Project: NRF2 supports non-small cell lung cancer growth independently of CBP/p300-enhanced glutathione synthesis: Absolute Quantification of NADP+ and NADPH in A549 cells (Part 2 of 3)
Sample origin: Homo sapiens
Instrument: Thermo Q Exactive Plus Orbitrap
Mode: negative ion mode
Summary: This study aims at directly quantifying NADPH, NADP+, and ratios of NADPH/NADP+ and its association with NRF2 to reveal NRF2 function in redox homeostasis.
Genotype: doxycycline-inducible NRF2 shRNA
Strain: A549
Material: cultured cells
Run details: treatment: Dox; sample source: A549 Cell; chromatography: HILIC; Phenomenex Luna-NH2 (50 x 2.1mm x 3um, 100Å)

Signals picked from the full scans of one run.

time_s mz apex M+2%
397 142.021 1.6e6 -
398 156.944 1.0e6 -
398 60.017 1.9e6 -
398 127.002 1.8e6 -
398 73.030 3.7e5 -
398 68.996 1.2e5 -
399 155.947 1.6e6 -
399 60.017 1.9e6 -
399 156.944 1.0e6 -
399 94.981 1.1e6 -
399 132.982 4.1e5 -
400 76.970 3.1e5 -
402 172.952 8.3e4 -
402 73.030 3.9e5 -
403 155.947 1.6e6 -
403 156.944 1.0e6 -
403 83.025 2.1e5 -
403 142.017 7.0e4 -
403 132.982 4.1e5 -
404 127.002 1.8e6 -
404 82.954 2.0e5 -
404 94.981 1.1e6 -
405 116.929 2.0e5 -
406 127.002 1.8e6 -
406 172.951 9.5e4 -
406 172.966 7.7e4 -
408 155.002 3.9e5 -
408 154.942 1.2e5 -
409 175.043 1.2e6 -
409 73.030 4.2e5 -
409 76.970 3.4e5 -
409 127.002 1.8e6 -
409 94.981 1.2e6 -
409 142.017 7.9e4 -
410 132.982 4.3e5 -
410 94.981 1.1e6 -
410 73.030 3.8e5 -
411 155.947 1.8e6 -
411 136.937 1.4e5 -
411 132.982 4.1e5 -
411 76.970 2.9e5 -
411 99.007 2.1e5 -
411 172.951 7.7e4 -
412 127.002 1.8e6 -
412 94.981 1.1e6 -
413 172.951 8.8e4 -
413 76.970 3.2e5 -
414 60.017 1.8e6 -
415 116.929 1.8e5 -
416 78.959 1.8e5 -
416 173.958 1.2e6 -
416 94.981 1.1e6 -
416 156.944 1.1e6 -
416 61.989 1.0e6 -
417 127.002 1.8e6 -
417 155.947 1.7e6 -
417 73.030 3.9e5 -
417 172.951 9.2e4 -
418 279.461 6.7e4 -
419 142.017 2.9e5 -
419 76.970 3.1e5 -
419 172.951 8.3e4 -
419 543.967 8.1e4 -
419 60.017 1.8e6 -
419 175.043 1.1e6 -
419 521.984 4.5e5 -
419 132.982 4.3e5 -
419 172.951 8.2e4 -
420 155.947 1.7e6 -
420 73.030 4.0e5 -
420 68.996 1.3e5 -
420 216.989 1.2e5 -
420 142.017 4.3e5 -
421 143.021 3.0e5 -
421 99.007 2.0e5 -
422 141.012 2.4e5 -
422 142.017 4.9e5 -
423 164.012 1.7e6 -
424 73.030 4.2e5 -
425 351.013 1.2e5 -
425 172.966 8.0e4 -
425 164.012 1.9e6 -
425 173.958 1.1e6 -
425 120.022 8.8e5 -
425 142.017 8.4e5 -
425 76.970 3.1e5 -
425 143.021 3.0e5 -
425 205.013 1.3e5 -
426 132.982 4.0e5 -
426 285.041 3.6e5 -
426 241.051 1.5e5 -
426 142.518 1.4e5 -
427 127.002 1.8e6 -
427 196.053 1.6e5 -
427 154.942 1.2e5 -
427 331.036 7.3e4 -
427 175.002 1.4e5 -
427 172.966 6.8e4 -
428 94.981 1.1e6 -
428 120.022 8.4e5 -
